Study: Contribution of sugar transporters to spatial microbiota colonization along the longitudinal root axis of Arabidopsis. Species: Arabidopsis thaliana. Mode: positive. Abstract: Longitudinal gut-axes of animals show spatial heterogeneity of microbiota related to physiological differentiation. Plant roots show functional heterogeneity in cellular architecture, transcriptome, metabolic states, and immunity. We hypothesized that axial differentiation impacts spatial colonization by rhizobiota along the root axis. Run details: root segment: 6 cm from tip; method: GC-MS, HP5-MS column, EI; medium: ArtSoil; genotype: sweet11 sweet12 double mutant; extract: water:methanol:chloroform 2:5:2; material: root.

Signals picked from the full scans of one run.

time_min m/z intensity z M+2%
15.64 175.0 1.5e3 - -
15.64 331.1 2.5e3 - -
15.64 259.1 1.9e3 - -
15.64 192.0 1.4e3 - -
15.70 282.2 6.5e3 1 10
15.70 169.0 2.4e3 - -
15.70 292.1 4.6e3 - -
15.70 238.1 3.1e3 - -
15.70 333.1 5.8e3 1 18
15.70 293.1 1.9e3 - -
15.70 321.1 1.4e3 - -
15.71 305.1 6.1e3 1 -
15.71 319.1 4.2e3 1 -
15.71 277.1 1.3e3 - -
15.72 318.1 1.5e3 - -
15.72 201.0 2.5e3 1 -
15.73 234.0 4.7e3 1 11
15.73 146.1 1.3e3 - -
15.74 264.0 2.3e3 - -
15.74 206.0 1.9e3 - -
15.74 220.0 1.4e3 - -
15.74 204.1 5.4e3 - -
15.74 85.1 2.3e3 - -
15.74 71.0 2.4e3 - -
15.79 89.0 1.9e3 - -
15.79 143.0 3.8e3 - -
15.79 144.0 3.0e3 - -
15.79 232.0 2.5e3 - -
15.79 366.1 1.9e3 1 18
15.86 289.1 1.6e3 - -
15.88 156.0 6.2e3 - -
15.88 155.0 3.3e3 - -
15.88 128.0 2.7e3 - -
15.88 354.1 5.0e3 1 14
15.92 292.1 1.5e3 - -
15.92 333.1 3.2e3 - -
15.94 174.0 2.0e3 - -
15.94 359.1 5.8e3 1 -
15.94 173.0 4.3e3 - -
15.94 188.0 3.0e3 - -
15.94 242.0 1.4e3 - -
15.94 374.1 4.7e3 1 24
15.94 116.0 3.5e3 - -
15.94 146.0 1.7e3 - -
15.99 102.0 2.7e3 - -
15.99 211.0 1.6e3 - -
15.99 214.0 1.4e3 - -
16.00 72.0 3.1e3 - -
16.00 170.0 3.0e3 - -
16.00 185.0 2.4e3 - -
16.00 184.0 2.0e3 - -
16.00 174.0 1.9e3 - -
16.00 201.0 1.6e3 - -
16.00 88.0 1.4e3 - -
16.00 114.0 1.4e3 - -
16.00 227.0 1.0e4 1 -
16.00 257.1 7.3e3 - -
16.00 202.0 7.0e3 - -
16.00 130.0 6.8e3 - -
16.00 186.0 6.3e3 - -
16.00 158.1 5.1e3 - -
16.00 233.0 5.0e3 - -
16.00 171.0 4.2e3 - -
16.00 232.1 3.8e3 - -
16.00 84.0 3.5e3 - -
16.00 128.0 3.2e3 - -
16.00 132.0 3.2e3 - -
16.00 115.0 3.1e3 - -
16.00 172.0 2.6e3 - -
16.00 144.0 2.0e3 - -
16.00 156.0 2.0e3 - -
16.00 241.1 1.9e3 - -
16.00 200.0 1.6e3 - -
16.00 153.0 1.4e3 - -
16.00 213.0 4.7e3 - -
16.00 142.0 3.3e3 - -
16.00 216.1 2.6e3 - -
16.00 199.0 1.7e3 - -
16.00 197.0 1.4e3 - -
16.01 383.1 3.6e3 1 18
16.01 215.0 2.7e3 - -
16.01 92.9 1.3e3 - -
16.01 187.0 3.0e3 - -
16.01 85.1 4.1e3 - -
16.01 99.0 2.5e3 - -
16.01 141.0 2.0e3 - -
16.01 70.0 1.9e3 - -
16.02 71.0 5.1e3 - -
16.02 299.0 1.4e3 - -
16.02 290.0 1.3e3 - -
16.02 437.2 9.3e3 1 27
16.02 113.0 2.1e3 - -
16.02 83.0 1.6e3 - -
16.04 146.0 4.2e3 - -
16.05 410.1 1.4e3 - -
16.05 382.1 1.4e3 - -
16.06 292.1 1.7e3 - -
16.06 278.1 2.0e3 - -
16.06 338.0 1.6e3 1 16
16.06 303.1 1.5e3 - -
16.07 323.1 7.1e3 - -
16.07 324.1 3.7e3 1 13
16.08 277.1 5.8e3 - -
16.08 250.0 2.8e3 - -
16.08 105.0 2.7e3 - -
16.08 274.0 1.6e3 - -
16.08 347.1 2.5e3 - -
16.08 265.0 1.4e3 - -
16.08 89.9 1.4e3 - -
16.09 262.1 8.8e3 - -
16.09 351.1 5.6e3 1 20
16.09 91.0 4.8e3 - -
16.09 291.1 3.9e3 - -
16.09 263.0 3.1e3 - -
16.09 466.2 2.3e3 1 28
16.09 255.0 2.2e3 - -
16.09 346.1 1.6e3 - -
16.09 261.0 5.0e3 - -
16.09 334.1 3.5e3 - -
16.09 209.0 2.8e3 - -
16.09 175.0 2.5e3 - -
16.09 264.0 1.8e3 - -
16.09 376.1 1.4e3 - -
16.09 119.0 5.3e3 - -
16.09 101.0 4.8e3 - -
16.09 248.0 4.1e3 - -
16.09 247.0 2.7e3 - -
16.09 287.0 2.3e3 - -
16.09 135.0 2.2e3 - -
16.09 106.0 2.0e3 - -
16.09 335.1 1.9e3 - -
16.09 377.1 1.4e3 - -
16.10 221.1 6.8e3 - -
16.10 273.1 5.5e3 - -
16.10 345.1 3.6e3 - -
16.10 89.0 3.2e3 - -
16.10 318.1 1.6e3 - -
16.10 183.0 1.3e3 - -
16.10 331.1 1.0e4 - -
16.10 157.0 8.4e3 - -
16.10 249.0 7.5e3 - -
16.10 229.1 7.2e3 - -
16.10 321.1 7.1e3 - -
16.10 306.1 6.5e3 - -
16.10 163.0 5.3e3 - -
16.10 230.1 3.7e3 - -
16.10 72.1 3.7e3 - -
16.10 251.0 1.7e3 - -
16.10 223.0 1.4e3 - -
16.10 131.0 8.5e3 - -
16.10 231.1 8.2e3 - -
16.10 143.0 6.1e3 - -
16.10 203.0 5.3e3 - -
16.10 332.1 4.8e3 - -
16.10 145.0 3.8e3 - -
16.10 451.2 2.6e3 - -
16.10 161.0 2.6e3 - -
16.10 222.0 2.2e3 - -
16.10 81.0 2.0e3 - -
16.10 453.1 1.7e3 - -
16.10 293.0 1.7e3 - -
16.10 87.0 1.5e3 - -
16.11 220.1 7.6e3 - -
16.11 190.0 3.7e3 - -
16.11 333.1 3.0e3 - -
16.11 155.0 2.8e3 - -
16.11 177.0 2.6e3 - -
16.11 232.1 2.4e3 - -
16.11 317.1 2.2e3 - -
16.11 241.1 2.1e3 - -
16.11 246.1 1.9e3 - -
16.11 234.0 1.6e3 - -
16.11 452.2 1.4e3 - -
16.11 227.0 1.3e3 - -
16.15 289.0 1.4e3 - -
16.16 327.2 1.5e3 - -
16.23 331.0 1.6e3 - -
16.23 406.1 1.3e3 - -
16.23 370.1 1.3e3 - -
16.23 229.0 1.3e3 - -
16.24 321.1 9.2e3 1 14
16.24 72.1 2.6e3 - -
16.24 383.1 1.7e3 - -
16.24 271.0 1.7e3 - -
16.24 245.0 1.6e3 - -
16.24 345.1 1.5e3 - -
16.24 113.0 1.4e3 - -
16.24 244.0 1.3e3 - -
16.24 155.0 1.3e3 - -
16.24 441.2 8.8e3 1 22
16.24 456.2 7.4e3 1 28
16.24 189.0 5.3e3 - -
16.24 206.0 5.1e3 - -
16.24 143.0 5.0e3 1 -
16.24 243.1 4.3e3 - -
16.24 130.0 4.0e3 - -
16.24 230.1 3.7e3 - -
16.24 382.2 3.1e3 - -
16.24 161.0 3.1e3 - -
16.24 177.0 3.1e3 - -
16.24 203.0 3.0e3 - -
16.24 215.1 2.5e3 - -
16.24 135.0 2.5e3 - -
16.24 175.0 1.9e3 - -
16.24 317.1 1.8e3 - -
16.24 393.2 1.0e4 1 20
16.24 293.1 7.8e3 1 -
16.24 507.3 6.8e3 - -
16.24 292.1 4.5e3 - -
16.24 508.2 4.5e3 1 18
16.24 343.1 4.2e3 1 -
16.24 419.2 3.5e3 1 29
16.24 190.0 3.3e3 - -
16.24 231.0 2.4e3 - -
16.24 417.1 1.8e3 1 -
16.24 201.0 1.5e3 - -
16.24 277.1 1.5e3 - -
16.25 157.0 2.3e3 - -
16.25 145.0 1.6e3 - -
16.25 163.0 1.5e3 - -
16.25 327.0 1.4e3 - -
16.25 392.1 1.4e3 - -
16.25 295.1 1.6e3 1 -
16.26 283.0 1.5e3 - -
16.26 281.0 6.6e3 - -
16.27 282.0 2.4e3 - -
16.27 341.0 2.2e3 - -
16.27 429.1 2.1e3 - -
16.27 233.1 4.4e3 - -
16.27 234.0 1.4e3 - -
16.27 358.1 8.6e3 1 -
16.29 131.0 9.3e3 - -
16.36 327.2 4.9e3 1 -
16.36 132.0 2.8e3 - -
16.36 117.0 4.8e3 - -
16.36 145.0 1.8e3 - -
16.40 169.0 1.7e3 - -
16.40 219.0 1.3e3 - -
16.41 361.1 6.3e3 1 19
16.41 129.0 2.9e3 - -
16.41 243.1 1.9e3 - -
16.41 271.1 1.7e3 1 -
16.43 205.1 7.5e3 1 -
16.43 229.0 1.5e3 - -
16.43 305.1 1.4e3 - -
16.44 111.0 1.5e3 - -
16.44 103.0 5.2e3 - -
16.44 97.0 2.5e3 - -
16.44 157.0 2.0e3 - -
16.44 83.0 1.6e3 - -
16.44 89.0 1.5e3 - -
16.44 71.0 1.5e3 - -
16.44 262.0 1.4e3 - -
16.46 357.1 1.3e3 1 -
16.48 290.1 4.2e3 - -
16.48 292.1 1.3e3 - -
16.48 291.1 1.6e3 - -
16.49 217.1 7.3e3 - -
16.50 301.1 2.2e3 - -
16.50 218.0 2.1e3 - -
16.50 316.1 6.4e3 1 17
16.50 202.0 2.4e3 - -
16.54 204.1 2.8e3 - -
16.58 156.0 1.3e3 - -
16.59 111.0 2.0e3 - -
16.59 83.0 1.7e3 - -
16.59 157.1 5.4e3 1 -
16.59 155.1 3.0e3 - -
16.59 139.1 2.9e3 - -
16.59 229.1 1.6e3 - -
16.59 143.0 1.4e3 - -
16.59 247.1 1.3e3 - -
16.60 126.0 4.1e3 - -
16.60 97.0 2.6e3 - -
16.64 319.1 3.0e3 1 22
16.64 205.0 2.3e3 - -
16.68 221.1 4.6e3 1 21
16.68 295.0 2.6e3 1 -
16.68 369.1 1.6e3 - -
16.69 125.1 1.5e3 - -
16.70 126.0 5.2e3 - -
16.70 97.0 3.4e3 - -
16.70 155.1 3.4e3 - -
16.70 231.0 1.8e3 - -
16.70 143.0 1.7e3 - -
16.70 201.1 1.6e3 - -
16.70 157.1 8.1e3 1 12
16.70 139.1 3.9e3 1 -
16.70 111.1 2.6e3 - -
16.70 229.1 2.6e3 - -
16.70 83.0 2.6e3 - -
16.71 324.1 1.5e3 - -
16.73 85.1 3.2e3 - -
16.74 71.1 4.1e3 - -
16.74 99.0 1.8e3 - -
16.74 113.0 1.5e3 - -
16.74 70.0 1.3e3 - -
16.75 218.1 3.1e3 - -
16.78 221.0 2.0e3 - -
16.86 67.0 6.1e3 - -
16.86 157.1 6.0e3 1 23
16.86 145.0 5.0e3 - -
16.86 96.0 4.9e3 - -
16.86 83.0 3.8e3 - -
16.86 150.0 3.7e3 - -
16.86 135.0 3.4e3 - -
16.86 68.0 2.8e3 - -
16.86 178.1 2.7e3 - -
16.86 229.1 2.6e3 - -
16.86 139.1 2.4e3 - -
16.86 110.0 2.4e3 - -
16.86 111.0 2.1e3 - -
16.86 409.1 2.0e3 1 29
16.86 122.1 1.6e3 - -
16.86 138.0 1.5e3 - -
16.86 231.1 1.3e3 - -
16.86 337.2 9.3e3 1 -
16.86 81.1 8.0e3 - -
16.86 262.2 5.6e3 1 -
16.86 109.1 4.0e3 - -
16.86 97.0 3.8e3 - -
16.86 82.0 3.6e3 - -
16.86 121.0 3.0e3 - -
16.86 155.0 2.9e3 - -
16.86 136.1 2.6e3 - -
16.86 220.2 2.4e3 - -
16.86 123.0 2.2e3 - -
16.86 124.0 1.7e3 - -
16.86 173.0 1.7e3 - -
16.86 201.1 1.5e3 - -
16.86 137.0 1.5e3 - -
16.86 146.1 1.5e3 - -
16.86 187.0 1.4e3 - -
16.87 164.1 1.9e3 - -
16.88 180.1 1.3e3 - -
16.89 117.0 9.5e3 - -
16.89 222.2 2.0e3 - -
16.89 84.0 2.0e3 - -
16.89 339.3 8.1e3 1 -
16.89 264.2 1.5e3 - -
16.90 98.0 2.2e3 - -
16.90 160.0 1.6e3 - -
16.91 314.3 8.1e3 1 10
16.91 262.1 2.2e3 - -
16.91 337.2 3.8e3 1 -
16.91 129.0 7.3e3 - -
16.91 108.0 4.9e3 - -
16.91 80.0 4.2e3 - -
16.91 121.0 3.4e3 - -
16.91 94.0 3.0e3 - -
16.91 119.0 2.3e3 - -
16.91 136.1 2.1e3 - -
16.91 122.0 1.9e3 - -
16.91 177.0 1.6e3 - -
16.91 146.1 1.5e3 - -
16.91 151.0 1.4e3 - -
16.92 95.1 6.4e3 - -
16.92 93.0 4.9e3 - -
16.92 135.0 3.7e3 - -
16.92 107.0 3.4e3 - -
16.92 91.0 3.0e3 - -
16.92 105.0 2.3e3 - -
16.92 163.1 1.7e3 - -
16.92 335.2 3.1e3 - -
16.92 299.0 2.0e3 - -
16.92 101.0 2.1e3 - -
16.93 357.0 2.0e3 - -
16.93 132.0 2.5e3 - -
16.93 199.0 1.8e3 - -
16.93 185.0 1.5e3 - -
16.93 339.2 7.2e3 - -
16.96 263.1 1.3e3 - -
16.96 89.0 1.6e3 - -
16.96 262.1 3.4e3 - -
16.96 337.2 3.0e3 - -
16.96 364.2 2.4e3 - -
16.96 365.1 1.5e3 - -
16.96 202.0 1.5e3 - -
16.96 277.1 1.4e3 - -
16.96 172.0 1.4e3 - -
16.97 217.1 8.4e3 - -
16.97 394.1 2.8e3 - -
16.97 305.1 2.2e3 - -
16.97 221.1 1.6e3 - -
16.97 393.2 1.6e3 - -
16.97 336.1 1.5e3 - -
16.97 395.1 1.3e3 - -
16.97 189.0 2.3e3 - -
16.99 372.2 5.0e3 1 14
16.99 171.0 1.9e3 - -
17.05 70.1 8.1e3 - -
17.05 96.1 5.0e3 - -
17.05 157.0 4.8e3 - -
17.05 107.0 4.4e3 - -
17.05 90.0 1.7e3 - -
17.05 106.0 1.7e3 - -
17.06 72.1 1.0e4 - -
17.06 85.1 1.0e4 - -
17.06 105.0 9.0e3 - -
17.06 61.0 8.9e3 1 8
